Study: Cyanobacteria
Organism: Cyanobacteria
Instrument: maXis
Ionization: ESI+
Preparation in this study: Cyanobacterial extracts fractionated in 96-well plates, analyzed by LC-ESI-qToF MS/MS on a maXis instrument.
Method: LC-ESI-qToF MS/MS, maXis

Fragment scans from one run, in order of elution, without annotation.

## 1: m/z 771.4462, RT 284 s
222.109 [16%] 388.243 [10%] 389.215 [10%] 390.224 [21%] 391.223 [10%] 393.249 [13%] 403.226 [15%] 404.241 [100%] 405.241 [18%] 406.244 [10%]

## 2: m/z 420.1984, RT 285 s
149.028 [33%] 182.083 [43%] 221.107 [37%] 250.107 [100%] 294.234 [31%] 306.136 [59%] 373.724 [32%] 402.735 [31%] 418.217 [35%] 418.255 [39%]

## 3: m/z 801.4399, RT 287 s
166.084 [21%] 404.241 [93%] 405.243 [45%] 418.254 [13%] 420.217 [100%] 420.309 [10%] 421.212 [27%] 422.212 [18%] 422.260 [26%] 424.208 [10%]

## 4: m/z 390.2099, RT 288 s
131.096 [35%] 149.023 [77%] 150.027 [34%] 264.070 [37%] 276.121 [100%] 277.121 [44%] 296.371 [36%] 329.216 [45%] 345.210 [39%] 350.210 [38%]

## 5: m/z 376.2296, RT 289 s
166.085 [100%] 168.104 [52%] 219.149 [69%] 219.190 [55%] 222.109 [62%] 252.133 [46%] 257.107 [68%] 333.214 [58%] 359.218 [49%] 374.236 [46%]

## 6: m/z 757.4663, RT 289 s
166.085 [5%] 222.110 [2%] 376.245 [23%] 377.249 [3%] 404.240 [100%] 404.312 [3%] 405.242 [27%] 405.350 [2%] 406.251 [6%] 407.254 [2%]

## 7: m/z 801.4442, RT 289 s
376.251 [12%] 404.241 [100%] 405.242 [27%] 407.263 [10%] 418.202 [9%] 418.253 [14%] 420.217 [56%] 421.215 [23%] 422.211 [9%] 422.293 [8%]

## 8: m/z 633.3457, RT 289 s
142.090 [9%] 166.079 [10%] 167.087 [8%] 250.101 [13%] 257.104 [8%] 341.170 [9%] 404.239 [100%] 405.244 [25%] 406.251 [11%] 407.279 [15%]

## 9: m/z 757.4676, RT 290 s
166.084 [4%] 222.110 [4%] 376.246 [15%] 377.249 [3%] 404.242 [100%] 405.245 [25%] 406.252 [6%] 407.260 [1%]

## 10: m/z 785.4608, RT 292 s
222.110 [4%] 256.085 [3%] 321.145 [2%] 376.247 [4%] 404.242 [100%] 405.246 [24%] 406.253 [9%] 434.286 [10%] 435.215 [2%] 436.269 [3%]

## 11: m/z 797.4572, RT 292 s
166.084 [4%] 222.109 [6%] 376.246 [100%] 377.248 [26%] 378.251 [2%] 404.240 [2%] 444.234 [30%] 445.235 [11%] 729.501 [7%] 730.504 [2%]

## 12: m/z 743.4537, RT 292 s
276.124 [17%] 376.245 [57%] 387.234 [16%] 387.736 [17%] 390.226 [63%] 392.221 [100%] 393.224 [20%] 563.863 [18%] 564.363 [30%] 564.865 [13%]

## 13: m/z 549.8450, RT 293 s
165.166 [24%] 268.158 [33%] 296.169 [24%] 355.225 [75%] 355.728 [63%] 356.225 [23%] 364.232 [100%] 364.732 [38%] 373.237 [81%] 373.740 [38%]

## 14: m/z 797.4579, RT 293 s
166.082 [3%] 222.109 [3%] 376.246 [100%] 377.249 [20%] 378.252 [4%] 444.234 [30%] 445.239 [8%] 446.242 [2%] 729.498 [4%] 730.504 [2%]

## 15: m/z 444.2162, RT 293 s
166.084 [20%] 270.090 [9%] 364.249 [9%] 373.235 [11%] 376.246 [100%] 377.250 [48%] 378.253 [11%] 382.258 [10%] 400.247 [9%] 426.225 [12%]

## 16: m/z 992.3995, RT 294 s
306.181 [62%] 376.240 [98%] 470.097 [68%] 476.241 [67%] 587.198 [92%] 705.278 [66%] 723.289 [67%] 956.425 [100%] 974.428 [92%] 975.424 [69%]

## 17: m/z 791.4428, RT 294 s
228.052 [17%] 284.080 [47%] 302.093 [20%] 376.247 [100%] 391.151 [21%] 409.164 [25%] 434.288 [17%] 438.215 [65%] 444.232 [20%] 456.223 [12%]

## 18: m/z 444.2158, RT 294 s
165.171 [7%] 166.083 [19%] 180.099 [7%] 222.104 [13%] 336.267 [13%] 373.239 [13%] 376.245 [100%] 377.251 [27%] 393.758 [8%] 426.221 [12%]

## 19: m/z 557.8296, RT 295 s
142.085 [11%] 256.062 [32%] 300.089 [41%] 301.093 [12%] 336.253 [100%] 337.259 [17%] 354.270 [13%] 376.246 [21%] 453.166 [22%] 454.168 [13%]

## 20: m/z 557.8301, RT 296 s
256.064 [41%] 300.091 [39%] 301.093 [8%] 318.095 [13%] 336.253 [100%] 337.258 [33%] 354.267 [11%] 376.246 [17%] 453.168 [26%] 454.168 [8%]

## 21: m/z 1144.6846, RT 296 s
376.244 [16%] 391.154 [27%] 409.166 [50%] 410.168 [12%] 438.216 [100%] 439.221 [24%] 440.222 [10%] 791.473 [82%] 792.475 [50%] 793.477 [15%]

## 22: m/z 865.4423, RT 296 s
166.085 [4%] 222.111 [3%] 376.246 [100%] 377.247 [24%] 378.256 [3%] 508.198 [3%] 512.221 [12%] 514.287 [3%] 729.504 [10%] 730.505 [9%]

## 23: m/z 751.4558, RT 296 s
144.102 [29%] 262.100 [26%] 270.129 [34%] 290.131 [36%] 336.254 [63%] 376.245 [32%] 395.220 [28%] 404.242 [100%] 731.476 [82%] 732.481 [46%]

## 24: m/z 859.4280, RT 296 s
222.110 [22%] 260.019 [24%] 278.032 [26%] 376.245 [100%] 377.246 [20%] 505.173 [17%] 506.199 [48%] 506.314 [20%] 507.204 [25%] 512.216 [16%]

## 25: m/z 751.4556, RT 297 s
144.101 [26%] 270.127 [48%] 288.137 [45%] 290.135 [24%] 336.253 [47%] 376.247 [40%] 395.217 [22%] 404.240 [100%] 731.478 [91%] 732.479 [42%]

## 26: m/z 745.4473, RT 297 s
336.255 [2%] 337.263 [2%] 376.246 [9%] 377.245 [6%] 390.260 [10%] 391.263 [3%] 392.220 [100%] 393.223 [24%] 394.218 [8%] 565.368 [2%]

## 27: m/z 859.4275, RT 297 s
260.022 [20%] 278.033 [26%] 306.062 [22%] 324.074 [46%] 352.098 [26%] 376.247 [100%] 506.203 [66%] 506.306 [20%] 507.207 [19%] 523.190 [14%]

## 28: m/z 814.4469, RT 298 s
250.102 [16%] 376.246 [100%] 377.249 [24%] 392.220 [29%] 461.220 [23%] 462.222 [23%] 462.268 [14%] 464.263 [28%] 465.266 [12%] 466.270 [13%]

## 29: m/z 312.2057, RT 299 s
111.085 [20%] 112.039 [36%] 113.046 [24%] 113.118 [21%] 127.097 [23%] 130.049 [39%] 156.102 [44%] 158.080 [100%] 180.171 [22%] 214.092 [22%]

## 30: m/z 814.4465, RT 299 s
166.087 [10%] 222.105 [16%] 376.243 [100%] 377.246 [15%] 392.219 [13%] 461.223 [21%] 462.228 [17%] 464.260 [13%] 465.262 [11%] 466.269 [12%]

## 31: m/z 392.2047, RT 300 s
123.114 [10%] 142.084 [17%] 280.169 [12%] 355.234 [12%] 364.175 [10%] 364.226 [15%] 373.238 [100%] 373.737 [51%] 374.241 [16%] 390.261 [16%]

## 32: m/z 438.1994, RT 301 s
166.084 [48%] 184.060 [30%] 210.044 [100%] 228.056 [35%] 256.085 [31%] 284.080 [65%] 302.092 [86%] 336.250 [24%] 355.239 [34%] 376.249 [65%]

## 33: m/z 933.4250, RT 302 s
226.952 [25%] 376.247 [100%] 377.249 [20%] 445.229 [15%] 578.280 [19%] 578.336 [26%] 580.211 [26%] 580.339 [19%] 581.216 [14%] 581.302 [16%]

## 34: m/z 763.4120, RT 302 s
250.105 [31%] 256.062 [18%] 352.283 [18%] 376.245 [58%] 377.253 [23%] 405.241 [23%] 406.253 [100%] 407.260 [67%] 606.306 [22%] 607.298 [25%]

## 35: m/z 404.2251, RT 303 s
144.102 [18%] 164.068 [17%] 166.084 [29%] 336.250 [12%] 337.252 [15%] 363.217 [19%] 363.737 [13%] 373.233 [100%] 375.236 [13%] 394.267 [13%]

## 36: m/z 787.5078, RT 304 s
374.228 [27%] 376.247 [34%] 377.247 [40%] 409.165 [28%] 434.202 [32%] 434.288 [100%] 435.291 [21%] 436.225 [23%] 436.307 [22%] 437.195 [27%]

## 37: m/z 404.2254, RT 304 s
142.089 [60%] 162.020 [61%] 166.084 [100%] 250.104 [87%] 274.118 [63%] 364.235 [66%] 367.290 [67%] 373.240 [67%] 374.197 [63%] 386.242 [58%]

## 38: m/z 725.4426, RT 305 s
166.084 [6%] 176.070 [1%] 222.111 [5%] 374.231 [82%] 375.233 [16%] 376.246 [100%] 377.249 [13%] 378.249 [1%]

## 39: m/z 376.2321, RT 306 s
166.083 [6%] 222.111 [4%] 374.231 [100%]

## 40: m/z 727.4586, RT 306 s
142.088 [2%] 166.084 [6%] 167.088 [1%] 222.111 [3%] 374.231 [100%] 375.234 [24%] 376.245 [83%] 377.249 [18%] 378.255 [3%] 725.463 [2%]

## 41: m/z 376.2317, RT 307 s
166.084 [4%] 176.069 [2%] 222.110 [5%] 223.115 [2%] 374.231 [100%] 374.351 [1%]

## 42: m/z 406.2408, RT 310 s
157.021 [10%] 193.167 [11%] 196.084 [11%] 200.136 [10%] 207.151 [10%] 219.998 [10%] 235.166 [11%] 266.108 [12%] 305.136 [15%] 404.243 [100%]

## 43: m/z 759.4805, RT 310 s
292.241 [10%] 345.254 [11%] 376.250 [51%] 377.242 [17%] 379.240 [10%] 404.239 [45%] 406.255 [100%] 407.257 [18%] 408.267 [24%] 722.302 [11%]

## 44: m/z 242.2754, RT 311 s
97.061 [40%] 111.118 [40%] 139.117 [38%] 162.117 [41%] 162.977 [39%] 187.048 [43%] 191.180 [59%] 206.110 [40%] 209.190 [100%] 227.200 [58%]

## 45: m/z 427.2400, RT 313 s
142.091 [35%] 194.170 [32%] 226.951 [32%] 288.158 [100%] 290.184 [33%] 351.906 [32%] 366.264 [44%] 408.270 [39%] 409.267 [46%] 425.284 [48%]

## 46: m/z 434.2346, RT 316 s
142.086 [33%] 144.101 [17%] 166.085 [31%] 250.107 [21%] 253.093 [15%] 295.102 [12%] 366.267 [29%] 374.266 [13%] 388.246 [100%] 389.246 [27%]

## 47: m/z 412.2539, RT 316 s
114.052 [15%] 121.065 [11%] 142.086 [49%] 144.101 [24%] 348.252 [19%] 349.255 [12%] 352.280 [15%] 366.264 [100%] 367.266 [43%] 394.255 [22%]

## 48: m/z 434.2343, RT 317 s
144.106 [16%] 164.065 [13%] 250.107 [14%] 292.225 [13%] 348.249 [12%] 366.267 [18%] 374.232 [13%] 388.244 [100%] 389.249 [15%] 390.245 [11%]

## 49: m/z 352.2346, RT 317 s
91.059 [6%] 95.068 [7%] 101.042 [5%] 128.070 [9%] 142.087 [10%] 144.102 [15%] 153.126 [18%] 278.211 [18%] 336.255 [100%] 337.260 [13%]

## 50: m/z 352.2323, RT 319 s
123.079 [6%] 128.071 [10%] 142.086 [14%] 144.102 [12%] 209.159 [6%] 232.087 [8%] 278.208 [9%] 336.251 [100%] 336.310 [9%] 337.257 [18%]

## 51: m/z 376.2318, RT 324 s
152.069 [4%] 166.087 [8%] 204.099 [6%] 206.087 [6%] 208.095 [9%] 222.109 [5%] 290.251 [5%] 348.871 [5%] 365.744 [5%] 374.232 [100%]

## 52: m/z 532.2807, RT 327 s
134.097 [100%] 244.135 [67%] 245.131 [48%] 376.214 [66%] 377.209 [62%] 419.249 [46%] 448.258 [57%] 492.177 [46%] 513.212 [45%] 514.287 [44%]

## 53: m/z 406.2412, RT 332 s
137.136 [15%] 142.087 [19%] 164.070 [59%] 182.080 [40%] 238.110 [35%] 263.166 [22%] 306.129 [18%] 364.254 [14%] 388.246 [37%] 404.242 [100%]

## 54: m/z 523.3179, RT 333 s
126.090 [26%] 128.107 [45%] 142.086 [60%] 144.103 [64%] 154.086 [96%] 156.103 [100%] 250.104 [25%] 350.260 [28%] 382.259 [69%] 505.327 [73%]

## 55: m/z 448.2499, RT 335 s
111.119 [24%] 142.083 [40%] 157.108 [25%] 164.067 [31%] 166.084 [69%] 388.248 [64%] 389.246 [31%] 406.254 [100%] 407.263 [38%] 445.242 [31%]

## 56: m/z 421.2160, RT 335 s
95.048 [50%] 149.021 [45%] 187.034 [48%] 203.044 [45%] 221.055 [78%] 358.193 [43%] 359.154 [44%] 403.254 [53%] 418.250 [100%] 419.270 [57%]

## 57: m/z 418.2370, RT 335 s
144.106 [98%] 152.114 [56%] 182.115 [47%] 221.052 [47%] 222.110 [48%] 228.126 [100%] 314.209 [47%] 320.158 [74%] 343.205 [48%] 416.267 [57%]

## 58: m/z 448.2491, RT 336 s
166.085 [24%] 208.097 [16%] 250.108 [20%] 251.101 [15%] 388.244 [23%] 389.249 [28%] 390.235 [14%] 406.252 [100%] 407.260 [28%] 446.299 [19%]

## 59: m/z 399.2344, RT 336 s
142.084 [13%] 144.103 [17%] 199.073 [63%] 200.072 [22%] 243.097 [18%] 299.162 [100%] 300.163 [19%] 317.210 [15%] 321.245 [11%] 397.293 [10%]

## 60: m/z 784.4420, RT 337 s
146.977 [5%] 255.226 [5%] 321.145 [4%] 386.230 [100%] 387.234 [24%] 406.248 [9%] 421.231 [67%] 422.231 [14%] 423.238 [4%] 432.238 [5%]

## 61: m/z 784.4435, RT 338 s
321.145 [16%] 386.230 [100%] 387.231 [20%] 388.230 [7%] 390.246 [5%] 402.235 [8%] 406.261 [5%] 418.256 [5%] 421.231 [71%] 422.238 [14%]

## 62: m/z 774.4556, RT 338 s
182.076 [12%] 376.245 [49%] 377.249 [20%] 386.228 [31%] 387.234 [23%] 404.238 [20%] 406.246 [19%] 421.232 [100%] 422.234 [26%] 423.230 [12%]

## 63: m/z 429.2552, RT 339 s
143.090 [27%] 290.170 [49%] 292.223 [30%] 334.243 [30%] 348.254 [58%] 366.264 [100%] 367.271 [45%] 408.272 [47%] 426.936 [27%] 427.261 [32%]

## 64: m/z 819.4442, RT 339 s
146.980 [9%] 321.143 [11%] 386.231 [4%] 400.280 [4%] 402.230 [5%] 418.248 [5%] 421.232 [100%] 421.303 [7%] 422.234 [35%] 448.278 [4%]

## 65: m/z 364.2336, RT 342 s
109.064 [13%] 137.061 [15%] 144.101 [23%] 175.148 [31%] 193.158 [14%] 221.154 [100%] 222.158 [20%] 290.211 [61%] 318.207 [16%] 362.240 [20%]

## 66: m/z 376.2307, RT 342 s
124.991 [38%] 165.095 [34%] 196.059 [63%] 198.040 [35%] 282.998 [37%] 294.216 [100%] 300.262 [36%] 345.199 [43%] 364.259 [37%] 373.736 [42%]

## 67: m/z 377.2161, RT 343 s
97.067 [49%] 101.001 [48%] 142.086 [84%] 166.080 [73%] 239.170 [50%] 267.151 [45%] 277.231 [54%] 293.213 [100%] 362.234 [46%] 375.259 [51%]

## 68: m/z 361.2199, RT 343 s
109.066 [14%] 137.060 [16%] 146.102 [10%] 163.078 [9%] 175.150 [24%] 203.043 [11%] 221.155 [100%] 290.214 [40%] 318.207 [30%] 346.680 [9%]

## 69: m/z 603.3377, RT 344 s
166.082 [25%] 250.102 [23%] 251.113 [23%] 358.234 [31%] 365.139 [23%] 376.242 [46%] 388.241 [27%] 534.256 [24%] 583.292 [32%] 601.303 [100%]

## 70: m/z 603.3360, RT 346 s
221.115 [23%] 222.114 [22%] 250.103 [83%] 332.223 [41%] 358.237 [30%] 365.132 [30%] 376.245 [100%] 583.293 [49%] 600.364 [22%] 601.298 [51%]

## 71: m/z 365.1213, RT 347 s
142.087 [11%] 144.103 [20%] 225.103 [10%] 226.952 [10%] 327.199 [13%] 346.161 [11%] 350.271 [100%] 361.233 [13%] 362.239 [13%] 363.238 [11%]

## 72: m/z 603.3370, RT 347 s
76.056 [14%] 166.087 [22%] 250.105 [55%] 330.221 [13%] 336.251 [24%] 358.235 [50%] 376.243 [100%] 377.253 [28%] 378.254 [23%] 436.672 [16%]

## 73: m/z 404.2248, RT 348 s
128.072 [52%] 139.119 [46%] 250.141 [49%] 276.122 [100%] 277.122 [58%] 283.289 [40%] 284.267 [39%] 300.189 [39%] 402.223 [63%] 402.351 [50%]

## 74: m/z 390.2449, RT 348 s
121.098 [62%] 186.045 [65%] 294.232 [62%] 311.047 [63%] 331.669 [74%] 332.213 [62%] 364.213 [74%] 388.086 [69%] 388.244 [100%] 388.734 [82%]

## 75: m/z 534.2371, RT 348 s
107.053 [91%] 160.080 [75%] 284.061 [84%] 375.165 [78%] 420.911 [74%] 467.152 [76%] 476.239 [85%] 519.288 [100%] 532.292 [100%] 532.310 [85%]

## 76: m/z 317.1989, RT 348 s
130.080 [20%] 197.134 [19%] 222.093 [24%] 239.982 [21%] 273.892 [22%] 277.065 [21%] 282.101 [24%] 285.137 [21%] 315.153 [40%] 315.225 [100%]

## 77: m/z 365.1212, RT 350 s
142.086 [21%] 144.100 [10%] 207.171 [9%] 223.177 [8%] 276.241 [6%] 350.268 [100%] 351.265 [8%] 351.286 [8%] 362.235 [15%] 363.252 [6%]

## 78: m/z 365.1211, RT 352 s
142.089 [42%] 144.105 [26%] 155.103 [15%] 179.188 [16%] 243.090 [27%] 251.096 [15%] 304.139 [15%] 325.201 [15%] 350.270 [100%] 362.245 [23%]

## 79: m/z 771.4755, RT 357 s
166.082 [8%] 222.107 [7%] 276.121 [41%] 277.122 [10%] 336.254 [7%] 390.263 [93%] 391.267 [17%] 404.241 [100%] 405.246 [20%] 406.241 [17%]

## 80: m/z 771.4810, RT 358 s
166.085 [8%] 276.121 [37%] 277.125 [6%] 336.254 [7%] 390.261 [100%] 391.264 [23%] 404.240 [97%] 405.244 [33%] 406.241 [37%] 407.242 [13%]

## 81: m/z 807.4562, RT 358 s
166.084 [13%] 382.257 [19%] 383.264 [5%] 390.261 [100%] 391.264 [26%] 392.271 [7%] 393.194 [5%] 440.217 [80%] 441.219 [13%] 442.216 [27%]

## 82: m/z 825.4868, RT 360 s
166.084 [2%] 222.111 [2%] 390.262 [100%] 391.264 [22%] 392.265 [5%] 458.250 [25%] 459.252 [7%] 460.255 [3%] 757.531 [4%] 758.536 [3%]

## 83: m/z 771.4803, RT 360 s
276.121 [15%] 336.250 [7%] 358.236 [7%] 390.261 [60%] 391.264 [14%] 404.240 [51%] 405.243 [13%] 406.238 [100%] 407.243 [26%] 408.236 [5%]

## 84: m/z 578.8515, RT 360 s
142.086 [20%] 144.104 [13%] 228.053 [10%] 256.063 [42%] 300.092 [35%] 301.090 [22%] 350.271 [100%] 351.275 [35%] 453.169 [25%] 455.170 [11%]

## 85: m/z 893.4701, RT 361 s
222.111 [5%] 350.267 [5%] 390.262 [100%] 391.264 [31%] 392.272 [7%] 526.233 [15%] 529.323 [6%] 757.537 [13%] 758.533 [6%] 759.545 [5%]

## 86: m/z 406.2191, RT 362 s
136.012 [12%] 142.088 [14%] 287.181 [15%] 287.685 [15%] 336.248 [16%] 358.235 [31%] 378.740 [17%] 387.254 [100%] 387.756 [56%] 404.238 [38%]

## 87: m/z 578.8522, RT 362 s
142.086 [24%] 256.062 [37%] 299.093 [10%] 300.091 [40%] 301.090 [13%] 350.268 [100%] 351.271 [37%] 368.278 [18%] 453.168 [19%] 455.172 [15%]

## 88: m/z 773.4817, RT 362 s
336.253 [3%] 337.256 [3%] 358.237 [7%] 390.262 [20%] 391.266 [5%] 404.240 [25%] 405.244 [6%] 406.236 [100%] 407.239 [19%] 408.234 [10%]

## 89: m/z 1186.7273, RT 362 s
390.262 [42%] 391.152 [32%] 409.163 [70%] 410.167 [14%] 437.200 [14%] 452.232 [100%] 453.236 [39%] 819.501 [92%] 820.506 [44%] 821.505 [21%]

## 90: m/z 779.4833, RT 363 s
270.127 [56%] 288.136 [51%] 290.133 [63%] 350.268 [73%] 406.239 [27%] 408.232 [65%] 591.352 [25%] 759.509 [100%] 760.512 [63%] 761.516 [24%]

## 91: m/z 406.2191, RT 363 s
212.099 [10%] 298.182 [8%] 336.253 [15%] 337.253 [8%] 358.236 [19%] 360.187 [8%] 387.251 [100%] 387.753 [30%] 388.249 [14%] 404.240 [26%]

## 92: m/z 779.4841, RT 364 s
270.125 [21%] 288.138 [34%] 290.133 [23%] 350.268 [25%] 351.270 [21%] 406.232 [18%] 408.235 [22%] 409.236 [23%] 759.506 [100%] 760.512 [39%]

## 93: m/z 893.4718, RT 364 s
222.111 [6%] 223.116 [4%] 390.259 [100%] 391.261 [31%] 407.179 [5%] 494.310 [4%] 524.246 [5%] 526.236 [15%] 757.530 [11%] 758.527 [7%]

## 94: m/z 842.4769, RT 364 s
230.043 [17%] 336.249 [14%] 350.270 [14%] 390.261 [100%] 391.266 [14%] 406.234 [25%] 473.299 [17%] 474.292 [21%] 475.237 [57%] 478.276 [16%]

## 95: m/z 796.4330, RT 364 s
390.266 [26%] 412.191 [59%] 415.188 [21%] 429.192 [29%] 430.202 [100%] 431.195 [25%] 432.200 [38%] 434.287 [38%] 460.177 [22%] 628.303 [23%]

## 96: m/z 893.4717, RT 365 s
350.265 [5%] 390.261 [100%] 391.265 [31%] 392.266 [8%] 522.311 [5%] 526.233 [10%] 527.236 [5%] 757.532 [19%] 758.526 [7%] 759.549 [4%]

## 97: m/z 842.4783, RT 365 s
336.248 [22%] 387.747 [15%] 390.259 [100%] 391.264 [43%] 406.232 [32%] 474.225 [14%] 475.234 [37%] 476.245 [16%] 476.297 [13%] 478.293 [14%]

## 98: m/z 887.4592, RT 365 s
260.021 [20%] 278.032 [25%] 324.072 [26%] 390.260 [100%] 520.222 [36%] 520.323 [24%] 521.333 [14%] 523.198 [16%] 673.326 [21%] 757.536 [22%]

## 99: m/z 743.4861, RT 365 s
166.084 [18%] 374.288 [20%] 375.286 [15%] 376.246 [76%] 377.251 [20%] 378.261 [38%] 390.260 [100%] 391.263 [36%] 562.896 [44%] 563.395 [35%]

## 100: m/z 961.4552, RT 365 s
158.964 [27%] 226.951 [64%] 350.262 [14%] 390.261 [100%] 391.265 [12%] 392.269 [13%] 458.247 [15%] 593.381 [13%] 594.224 [46%] 596.235 [15%]

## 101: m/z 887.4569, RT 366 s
260.023 [28%] 278.034 [23%] 306.058 [24%] 324.075 [26%] 390.261 [100%] 391.255 [21%] 406.180 [23%] 520.217 [25%] 521.323 [21%] 757.539 [18%]

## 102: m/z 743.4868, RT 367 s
166.086 [10%] 222.110 [11%] 350.268 [8%] 375.251 [89%] 376.248 [48%] 377.250 [18%] 378.260 [31%] 379.258 [8%] 390.261 [100%] 391.265 [24%]

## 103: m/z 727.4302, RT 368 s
175.157 [32%] 226.957 [43%] 301.151 [29%] 375.247 [40%] 380.252 [28%] 388.242 [100%] 389.250 [53%] 390.258 [99%] 391.263 [31%] 425.847 [29%]

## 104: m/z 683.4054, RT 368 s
258.148 [62%] 315.220 [56%] 317.214 [37%] 336.251 [42%] 358.230 [60%] 376.259 [51%] 388.242 [59%] 390.256 [67%] 404.238 [100%] 679.479 [39%]

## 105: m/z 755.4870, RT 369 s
166.084 [2%] 222.108 [1%] 375.250 [5%] 388.246 [100%] 389.249 [29%] 390.260 [34%] 391.263 [6%]

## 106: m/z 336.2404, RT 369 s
98.098 [31%] 109.100 [23%] 142.086 [94%] 143.088 [29%] 144.102 [100%] 158.083 [43%] 165.163 [38%] 175.146 [25%] 193.159 [23%] 280.227 [21%]

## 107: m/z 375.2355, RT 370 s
111.115 [51%] 196.051 [63%] 246.092 [59%] 249.116 [73%] 271.995 [50%] 296.272 [57%] 307.129 [51%] 307.228 [55%] 359.305 [51%] 373.228 [100%]

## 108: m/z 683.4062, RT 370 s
258.150 [44%] 315.224 [92%] 336.250 [46%] 388.246 [100%] 389.246 [34%] 390.257 [34%] 404.236 [51%] 406.253 [90%] 407.260 [36%] 497.732 [32%]

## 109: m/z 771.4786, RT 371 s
346.236 [18%] 358.235 [10%] 375.251 [9%] 388.245 [80%] 389.247 [24%] 390.260 [11%] 404.237 [24%] 405.241 [9%] 406.255 [100%] 407.259 [28%]

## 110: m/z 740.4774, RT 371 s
374.219 [2%] 375.251 [100%] 376.252 [25%] 377.252 [5%] 378.262 [5%] 379.263 [2%] 388.244 [26%] 389.248 [9%] 390.262 [4%] 418.259 [2%]

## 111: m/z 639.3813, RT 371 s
125.104 [56%] 183.099 [53%] 250.106 [54%] 336.257 [53%] 347.168 [55%] 350.280 [100%] 360.247 [95%] 366.258 [54%] 389.248 [82%] 554.293 [56%]

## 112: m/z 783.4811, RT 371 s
336.257 [15%] 337.254 [8%] 358.232 [25%] 359.238 [12%] 388.244 [55%] 389.250 [21%] 390.261 [12%] 406.254 [15%] 418.258 [100%] 419.260 [35%]

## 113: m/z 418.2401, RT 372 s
142.086 [37%] 144.104 [16%] 149.023 [11%] 165.163 [20%] 280.232 [14%] 336.254 [70%] 337.256 [39%] 358.236 [100%] 359.237 [26%] 387.240 [10%]

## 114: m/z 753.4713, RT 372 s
166.083 [1%] 375.249 [7%] 376.251 [1%] 388.246 [100%] 389.249 [29%] 390.259 [19%] 391.264 [4%] 406.253 [2%] 418.256 [4%] 419.256 [2%]

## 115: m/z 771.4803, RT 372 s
346.235 [21%] 375.250 [20%] 388.244 [43%] 389.247 [7%] 390.256 [6%] 404.236 [6%] 406.256 [100%] 407.258 [27%] 418.253 [9%] 771.491 [6%]

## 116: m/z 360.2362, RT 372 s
121.096 [6%] 133.087 [6%] 142.077 [11%] 180.064 [100%] 181.066 [9%] 289.168 [6%] 301.141 [6%] 309.144 [6%] 341.692 [6%] 358.225 [6%]

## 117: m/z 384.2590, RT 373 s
142.083 [4%] 144.101 [16%] 145.106 [6%] 181.160 [8%] 250.219 [4%] 266.209 [5%] 278.212 [3%] 324.254 [100%] 325.255 [32%] 342.257 [3%]

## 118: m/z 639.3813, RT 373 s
180.062 [79%] 200.105 [62%] 282.903 [62%] 300.137 [66%] 360.251 [90%] 372.199 [63%] 378.257 [69%] 390.292 [100%] 447.139 [64%] 622.281 [80%]
